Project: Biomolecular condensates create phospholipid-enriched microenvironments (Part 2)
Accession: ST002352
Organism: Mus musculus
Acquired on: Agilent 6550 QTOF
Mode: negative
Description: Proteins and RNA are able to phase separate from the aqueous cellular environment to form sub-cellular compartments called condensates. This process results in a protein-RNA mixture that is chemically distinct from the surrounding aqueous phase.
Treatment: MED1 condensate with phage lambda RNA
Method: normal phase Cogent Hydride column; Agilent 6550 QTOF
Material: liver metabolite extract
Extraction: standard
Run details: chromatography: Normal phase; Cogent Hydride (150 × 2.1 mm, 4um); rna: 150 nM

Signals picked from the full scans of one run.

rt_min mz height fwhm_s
0.59 342.000 2.7e6 4
0.59 340.001 1.9e6 5
0.59 267.015 1.2e6 5
0.59 346.000 1.0e6 4
0.59 660.043 7.2e5 3
0.59 688.997 4.3e5 3
0.59 631.089 3.6e5 4
0.59 359.990 1.9e5 5
0.59 338.006 1.0e5 8
0.59 300.007 9.0e4 9
0.59 103.920 8.4e4 4
0.59 656.046 6.5e4 4
0.60 417.073 1.3e6 14
0.60 317.046 1.1e6 6
0.60 253.000 1.0e6 6
0.60 252.015 8.7e5 7
0.60 435.083 2.4e5 14
0.60 449.099 2.3e5 15
0.60 326.031 2.1e5 9
0.60 607.131 2.1e5 8
0.60 223.025 1.9e5 5
0.60 125.996 1.6e5 5
0.60 165.020 1.5e5 11
0.60 104.001 1.3e5 5
0.60 234.005 1.2e5 7
0.60 433.068 1.1e5 9
0.60 285.991 9.0e4 10
0.60 335.048 7.7e4 9
0.60 164.036 7.1e4 13
0.60 209.009 6.9e4 10
0.60 208.025 6.5e4 8
0.60 82.006 6.3e4 5
0.60 281.030 6.0e4 8
0.60 418.030 5.5e4 11
0.60 347.067 5.4e4 10
0.60 373.083 5.4e4 15
0.60 389.077 5.3e4 9
0.60 102.020 5.3e4 9
0.62 219.488 4.6e5 13
0.62 477.938 9.8e4 9
0.62 350.997 8.8e4 13
0.62 394.988 8.4e4 14
0.62 461.965 6.7e4 6
0.62 94.981 5.3e4 16
0.62 191.020 5.2e4 15
0.64 59.013 9.9e5 17
0.64 155.002 1.7e5 17
0.64 138.985 6.0e4 19
0.65 145.039 6.5e5 16
0.65 123.044 1.3e5 16
0.65 145.540 8.5e4 15
0.65 143.108 6.1e4 14
0.67 313.064 1.4e5 14
0.67 227.202 5.8e4 13
0.67 192.990 5.2e4 18
0.69 172.958 5.5e5 16
0.69 144.992 1.8e5 18
0.69 154.948 1.1e5 15
0.69 100.934 9.9e4 17
0.69 130.993 7.2e4 18
0.69 392.011 7.0e4 15
0.69 555.915 5.9e4 13
0.69 276.993 5.5e4 18
0.69 99.009 5.0e4 13
0.70 283.264 1.7e5 15
0.70 174.955 6.9e4 14
0.70 157.124 6.7e4 14
0.70 132.923 6.3e4 16
0.72 248.974 3.2e6 17
0.72 130.946 1.5e5 17
0.72 118.993 8.0e4 18
0.72 241.217 5.5e4 14
0.72 195.906 5.4e4 13
0.72 185.155 5.3e4 13
0.74 194.906 3.3e5 15
0.74 115.921 2.2e5 17
0.74 255.233 2.0e5 15
0.74 334.064 9.4e4 15
0.74 235.923 5.8e4 13
0.74 269.249 5.7e4 14
0.74 199.170 5.6e4 13
0.74 213.186 5.2e4 13
0.74 297.280 5.0e4 12
0.74 294.983 4.9e4 16
0.75 232.925 4.6e6 15
0.75 292.892 2.0e6 14
0.75 310.903 1.3e6 13
0.75 116.929 1.2e6 15
0.75 234.923 5.1e5 15
0.75 336.899 3.9e5 13
0.75 370.869 3.7e5 12
0.75 293.891 3.6e5 15
0.75 294.890 3.0e5 15
0.75 311.902 2.6e5 14
0.75 312.900 2.2e5 14
0.75 94.995 1.3e5 16
0.75 158.940 1.2e5 17
0.75 246.940 1.1e5 15
0.75 430.835 9.6e4 12
0.75 335.902 8.9e4 13
